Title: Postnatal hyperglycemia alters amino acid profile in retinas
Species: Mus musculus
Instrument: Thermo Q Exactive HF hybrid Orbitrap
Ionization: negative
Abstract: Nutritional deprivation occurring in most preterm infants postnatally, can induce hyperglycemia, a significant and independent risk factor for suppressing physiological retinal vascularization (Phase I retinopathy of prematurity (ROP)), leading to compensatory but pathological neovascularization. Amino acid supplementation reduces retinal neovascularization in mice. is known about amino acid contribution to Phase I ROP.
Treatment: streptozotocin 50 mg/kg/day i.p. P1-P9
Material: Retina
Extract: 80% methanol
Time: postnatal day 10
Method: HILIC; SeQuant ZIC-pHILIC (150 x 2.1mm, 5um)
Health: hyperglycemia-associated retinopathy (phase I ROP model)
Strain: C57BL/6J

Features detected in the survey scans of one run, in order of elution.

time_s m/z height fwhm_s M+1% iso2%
1206 94.9963 2.9e4 17 - -
1209 147.0287 3.8e4 43 - -
1209 156.0767 2.9e4 26 - -
1209 271.0810 2.3e4 31 - -
1210 174.1067 1.9e5 24 3 -
1210 235.0782 1.4e5 31 7 -
1210 369.1976 1.1e5 19 11 -
1210 301.0502 8.0e4 36 9 -
1210 391.1798 3.8e4 22 - -
1210 315.0448 2.7e4 37 - -
1211 178.0588 5.7e4 29 9 -
1211 347.2157 5.2e4 19 13 -
1211 258.0815 4.2e4 21 - -
1211 174.1004 3.9e4 24 - -
1211 229.0612 2.4e4 28 - -
1211 182.1083 2.1e4 26 - -
1211 98.9656 1.9e4 9 - -
1213 257.0862 5.8e4 26 9 -
1213 379.2060 3.2e4 19 - -
1213 94.9959 2.9e4 12 - -
1213 245.0866 2.1e4 31 - -
1214 95.9789 1.2e5 574 - -
1214 96.9762 8.3e4 47 - -
1214 279.0682 4.4e4 35 - -
1214 173.1437 2.2e4 23 - -
1214 293.0535 1.8e4 29 - -
1215 205.0937 5.8e4 28 - -
1215 293.0629 3.9e4 33 - -
1215 138.0922 3.2e4 21 - -
1217 341.0426 2.5e4 37 - -
1218 118.9170 3.5e4 45 - -
1218 94.9625 3.0e4 18 - -
1218 173.0618 2.9e4 20 - -
1218 91.0050 1.9e4 12 - -
1223 93.0177 4.6e4 18 - -
1223 94.9964 2.8e4 16 - -
1225 92.0242 3.7e4 28 - -
1226 98.9656 2.1e4 27 - -
1229 194.9389 2.0e4 10 - -
1233 94.9958 2.7e4 17 - -
1237 187.1191 7.3e4 26 8 -
1243 117.9274 2.2e4 57 - -
1244 92.0242 3.2e4 30 - -
1245 194.9049 1.3e5 62 - -
1247 194.9389 2.5e4 21 - -
1252 94.9625 2.6e4 41 - -
1254 93.0177 4.4e4 11 - -
1254 91.0050 1.8e4 63 - -
1258 93.0177 4.6e4 7 - -
1258 94.9963 2.7e4 11 - -
1262 224.9152 6.1e4 196 - -
1265 124.0062 3.0e4 101 - -
1266 93.0177 4.8e4 8 - -
1268 74.9926 3.2e4 410 - -
1269 194.9390 2.6e4 46 - -
1270 98.9656 2.1e4 40 - -
1272 134.9719 3.6e4 217 - -
1273 264.9080 3.1e4 217 - -
1284 92.0242 3.7e4 21 - -
1292 94.9959 2.6e4 8 - -
1292 91.0365 1.9e4 12 - -
1294 93.0177 4.9e4 32 - -
1298 94.9624 2.6e4 11 - -
1298 91.0050 1.9e4 11 - -
1302 94.9630 2.5e4 11 - -
1306 92.0242 3.8e4 17 - -
1309 194.9389 2.1e4 14 - -
1310 106.0398 1.6e5 8 4 -
1310 222.9142 7.3e4 213 - -
1310 107.0351 3.4e4 10 - -
1310 91.0386 1.9e4 44 - -
1312 156.9420 1.0e5 204 - -
1312 94.9963 2.6e4 19 - -
1316 406.9020 2.6e4 202 - -
1316 194.9389 2.3e4 79 - -
1319 93.0177 4.6e4 18 - -
1321 94.9625 2.6e4 23 - -
1321 98.9656 2.3e4 192 - -
1321 91.0050 1.9e4 23 - -
1323 93.0177 4.5e4 8 - -
1323 158.9334 4.3e4 206 - -
1323 180.9571 3.2e4 197 - -
1327 140.9644 2.5e4 188 - -
1328 107.0351 3.4e4 15 - -
1334 328.9247 2.8e4 192 - -
1335 254.9186 3.3e4 166 - -
1335 91.0386 1.9e4 15 - -
1337 93.0177 4.7e4 10 - -
1337 94.9959 2.7e4 30 - -
1339 94.9630 2.4e4 15 - -
1342 91.0364 1.8e4 15 - -
1346 93.0177 4.4e4 15 - -
1348 154.9462 5.9e4 23 - -
1352 96.9589 1.7e5 21 - -
1352 94.9625 2.5e4 8 - -
1353 172.9693 3.5e4 225 - -
1353 250.9472 2.9e4 175 - -
1357 92.0242 3.2e4 39 - -
1357 94.9963 2.5e4 10 - -
1359 106.0398 6.4e4 6 - -
1359 93.0177 4.9e4 21 - -
1359 91.0363 1.9e4 10 - -
1360 91.0387 1.8e4 19 - -
1363 94.9624 2.6e4 8 - -
1363 196.9347 2.0e4 193 - -
1364 246.9293 2.5e4 217 - -
1367 94.9964 2.4e4 7 - -
1368 96.9762 7.5e4 48 - -
1368 224.9057 3.3e4 224 - -
1368 194.9514 2.2e4 191 - -
1370 154.9462 5.6e4 40 - -
1375 91.0388 2.2e4 19 - -
1378 94.9959 2.5e4 18 - -
1381 96.9589 1.4e5 28 - -
1385 262.9070 5.3e4 213 - -
1385 328.8790 4.2e4 214 - -
1386 91.0388 2.0e4 10 - -
1390 370.8723 2.1e4 102 - -
1393 93.0177 4.3e4 8 - -
1393 264.8985 2.1e4 220 - -
1395 91.0385 2.0e4 15 - -
1396 92.0242 3.3e4 66 - -
1396 434.8431 1.9e4 82 - -
1399 91.0364 2.0e4 22 - -
1406 96.9590 1.2e5 10 - -
1414 157.9082 2.3e4 25 - -
1415 158.9076 3.8e4 25 - -
1417 156.9073 1.1e5 26 - -
1417 93.0177 5.0e4 21 - -
1418 160.9089 3.4e4 26 - -
1422 96.9870 1.8e4 37 - -
1425 94.9963 2.3e4 8 - -
1429 93.0177 5.1e4 10 - -
1432 94.9631 2.0e4 8 - -
1433 106.0398 5.0e4 10 - -
1433 91.0387 2.2e4 30 - -
1436 394.8506 2.6e4 83 - -
1436 310.8772 2.0e4 123 - -
1437 244.9053 2.1e4 223 - -
1437 91.0050 2.0e4 32 - -
1437 100.9659 1.9e4 8 - -
1440 436.8441 2.0e4 66 - -
1440 238.9124 1.8e4 58 - -
1443 291.8948 4.8e4 64 - -
1443 417.8548 2.7e4 29 - -
1444 397.8587 2.7e4 50 - -
1444 450.8413 2.6e4 22 - -
1444 353.8881 1.9e4 46 - -
1444 373.8843 1.9e4 32 - -
1446 344.8768 4.4e4 51 - -
1446 311.8911 3.6e4 64 - -
1446 408.8543 2.2e4 25 - -
1447 93.0177 5.5e4 21 - -
1447 364.8730 4.0e4 47 - -
1450 91.0364 2.2e4 24 - -
1450 376.8647 1.9e4 25 - -
1451 101.0230 2.6e4 14 - -
1457 100.9658 8.2e4 9 - -
1458 94.9625 2.1e4 17 - -
1460 101.0029 8.4e4 7 - -
1462 106.0397 8.5e4 7 - -
1462 101.9796 4.8e4 65 - -
1463 632.7925 6.2e4 39 - -
1463 118.9170 2.2e4 14 - -
1463 409.8858 1.9e4 37 - -
1464 325.9032 3.2e4 29 - -
1464 495.8412 2.0e4 10 - -
1466 162.9214 6.7e4 8 - -
1466 802.7353 3.1e4 20 - -
1466 504.8591 2.5e4 24 - -
1466 84.9895 2.4e4 31 - -
1466 707.7694 2.1e4 20 - -
1467 824.7260 1.4e5 38 - -
1467 101.0020 8.9e4 5 - -
1467 771.7434 5.5e4 32 - -
1467 754.0827 4.6e4 21 - -
1467 453.8496 4.4e4 41 - -
1467 144.9428 4.1e4 16 - -
1467 654.7878 4.1e4 30 - -
1467 122.9418 3.9e4 9 - -
1467 526.8281 3.2e4 30 - -
1467 897.7038 2.9e4 25 - -
1467 91.0387 2.6e4 27 - -
1467 222.8555 2.3e4 14 - -
1467 524.8682 1.8e4 21 - -
1467 749.7605 1.8e4 22 - -
1468 559.8141 6.9e4 41 - -
1468 473.8585 3.7e4 17 - -
1468 101.0229 2.6e4 9 - -
1470 336.8943 6.3e4 39 - -
1470 188.8913 4.5e4 20 - -
1470 228.8684 4.3e4 16 - -
1470 92.0242 3.7e4 40 - -
1470 860.0475 3.0e4 26 - -
1470 526.8410 2.8e4 39 - -
1470 420.8767 2.5e4 38 - -
1470 621.8141 2.2e4 24 - -
1470 696.7699 2.2e4 15 - -
1470 719.0954 1.8e4 14 - -
1471 106.0397 7.6e4 13 - -
